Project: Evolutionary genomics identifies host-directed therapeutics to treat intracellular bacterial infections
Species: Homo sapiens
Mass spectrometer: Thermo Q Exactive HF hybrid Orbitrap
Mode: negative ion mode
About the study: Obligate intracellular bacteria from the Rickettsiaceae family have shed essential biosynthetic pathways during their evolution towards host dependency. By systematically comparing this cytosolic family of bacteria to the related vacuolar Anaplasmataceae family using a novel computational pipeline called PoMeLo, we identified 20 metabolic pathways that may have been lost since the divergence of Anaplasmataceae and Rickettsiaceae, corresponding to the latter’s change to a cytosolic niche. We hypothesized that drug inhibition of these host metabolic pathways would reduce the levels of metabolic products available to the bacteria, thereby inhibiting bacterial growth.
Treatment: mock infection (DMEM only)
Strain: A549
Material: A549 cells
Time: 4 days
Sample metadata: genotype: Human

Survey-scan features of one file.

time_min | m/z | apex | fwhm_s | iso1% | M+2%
1.02 | 87.9253 | 1.2e6 | 1 | - | -
1.02 | 326.8300 | 1.2e6 | 1 | - | -
1.02 | 316.8011 | 1.2e6 | 1 | - | -
1.02 | 136.9096 | 9.9e5 | 1 | - | -
1.02 | 128.8780 | 9.1e5 | 1 | - | -
1.02 | 318.7980 | 7.8e5 | 1 | - | -
1.02 | 182.8965 | 7.5e5 | 1 | - | -
1.02 | 207.8367 | 7.2e5 | 2 | - | -
1.02 | 98.9491 | 7.0e5 | 1 | - | -
1.02 | 215.8683 | 7.0e5 | 2 | - | -
1.02 | 178.9777 | 6.5e5 | 1 | - | -
1.02 | 306.7725 | 6.3e5 | 1 | - | -
1.02 | 145.9416 | 5.7e5 | 2 | - | -
1.02 | 207.9310 | 5.0e5 | 1 | - | -
1.02 | 103.9202 | 4.0e5 | 2 | - | -
1.02 | 334.8635 | 4.0e5 | 1 | - | -
1.02 | 197.8898 | 3.9e5 | 3 | - | -
1.02 | 328.8268 | 3.7e5 | 1 | - | -
1.02 | 147.9389 | 3.7e5 | 1 | - | -
1.02 | 96.9601 | 3.6e5 | 2 | - | -
1.02 | 138.9067 | 3.3e5 | 1 | - | -
1.02 | 152.9784 | 3.0e5 | 1 | - | -
1.02 | 203.9365 | 2.6e5 | 1 | - | -
1.02 | 92.9199 | 2.6e5 | 2 | - | -
1.02 | 123.9019 | 2.5e5 | 2 | - | -
1.02 | 174.8648 | 2.3e5 | 1 | - | -
1.02 | 338.8589 | 2.2e5 | 1 | - | -
1.02 | 100.9534 | 1.9e5 | 1 | - | -
1.02 | 240.9108 | 1.6e5 | 3 | - | -
1.02 | 194.9241 | 1.6e5 | 1 | - | -
1.02 | 376.8513 | 1.5e5 | 1 | - | -
1.02 | 321.8718 | 1.4e5 | 1 | - | -
1.02 | 178.9041 | 1.3e5 | 1 | - | -
1.03 | 258.9157 | 9.5e5 | 2 | - | -
1.03 | 96.9696 | 2.5e5 | 2 | - | -
1.03 | 248.8871 | 1.3e5 | 3 | - | -
1.03 | 174.9559 | 1.2e5 | 3 | - | -
1.03 | 130.0873 | 1.2e5 | 3 | - | -
1.04 | 138.8600 | 5.7e5 | 2 | - | -
1.04 | 326.9031 | 5.5e5 | 2 | - | -
1.04 | 394.8906 | 4.5e5 | 1 | - | -
1.04 | 98.9068 | 3.6e5 | 3 | - | -
1.04 | 299.9189 | 3.2e5 | 3 | - | -
1.04 | 187.9417 | 2.7e5 | 4 | - | -
1.04 | 362.8752 | 2.2e5 | 2 | - | -
1.04 | 232.9312 | 2.2e5 | 3 | - | -
1.04 | 100.9050 | 1.0e5 | 3 | - | -
1.04 | 197.0203 | 9.9e5 | 1 | - | -
1.04 | 102.9568 | 8.4e5 | 3 | - | -
1.04 | 180.9731 | 7.6e5 | 3 | - | -
1.04 | 68.9957 | 6.8e5 | 2 | - | -
1.04 | 104.9538 | 2.6e5 | 3 | - | -
1.04 | 128.9595 | 2.3e5 | 2 | - | -
1.04 | 268.0683 | 2.0e5 | 2 | - | -
1.04 | 134.0471 | 1.9e5 | 15 | - | -
1.04 | 238.9317 | 1.8e5 | 1 | - | -
1.04 | 227.1651 | 1.3e5 | 2 | - | -
1.04 | 108.9355 | 1.1e5 | 3 | - | -
1.04 | 327.1453 | 1.1e5 | 2 | - | -
1.05 | 135.9709 | 9.2e5 | 2 | - | -
1.05 | 337.2055 | 7.7e5 | 2 | 16 | 25
1.05 | 151.0399 | 4.8e5 | 2 | - | -
1.05 | 199.1339 | 4.7e5 | 3 | 14 | -
1.05 | 361.1664 | 2.7e5 | 2 | - | -
1.05 | 194.9885 | 2.3e5 | 9 | - | -
1.05 | 140.9860 | 2.3e5 | 13 | - | -
1.05 | 187.0069 | 2.2e5 | 2 | - | -
1.05 | 227.1289 | 2.2e5 | 3 | - | -
1.05 | 308.9980 | 1.8e5 | 16 | - | -
1.05 | 119.9469 | 1.6e5 | 3 | - | -
1.05 | 355.0199 | 1.3e5 | 3 | - | -
1.05 | 352.0070 | 1.2e5 | 2 | - | -
1.05 | 118.0298 | 1.2e5 | 2 | - | -
1.05 | 146.9659 | 1.1e5 | 2 | - | -
1.06 | 172.9913 | 5.6e5 | 2 | - | -
1.06 | 109.0406 | 5.2e5 | 3 | - | -
1.06 | 92.9280 | 3.9e5 | 3 | - | -
1.06 | 136.0516 | 3.1e5 | 1 | - | -
1.06 | 94.9250 | 2.8e5 | 3 | - | -
1.06 | 116.9285 | 2.3e5 | 14 | - | -
1.06 | 351.1378 | 1.5e5 | 2 | - | -
1.06 | 341.0042 | 1.5e5 | 15 | - | -
1.06 | 281.2123 | 1.5e5 | 2 | - | -
1.06 | 267.1604 | 1.3e5 | 2 | - | -
1.06 | 244.9853 | 1.1e5 | 4 | - | -
1.06 | 108.0217 | 1.1e5 | 2 | - | -
1.06 | 281.1165 | 1.1e5 | 2 | - | -
1.06 | 255.8222 | 1.1e6 | 2 | - | -
1.06 | 164.8360 | 1.1e6 | 3 | - | -
1.06 | 257.8192 | 1.1e6 | 2 | - | -
1.06 | 279.1634 | 4.9e5 | 2 | - | -
1.06 | 122.0359 | 4.5e5 | 2 | - | -
1.06 | 259.8161 | 4.3e5 | 2 | - | -
1.06 | 228.0699 | 2.8e5 | 17 | - | -
1.06 | 144.9233 | 2.6e5 | 15 | - | -
1.06 | 221.9028 | 2.4e5 | 3 | - | -
1.06 | 95.0251 | 2.4e5 | 3 | - | -
1.06 | 193.8155 | 2.0e5 | 2 | - | -
1.06 | 205.8396 | 1.7e5 | 3 | - | -
1.06 | 166.8330 | 1.6e5 | 4 | - | -
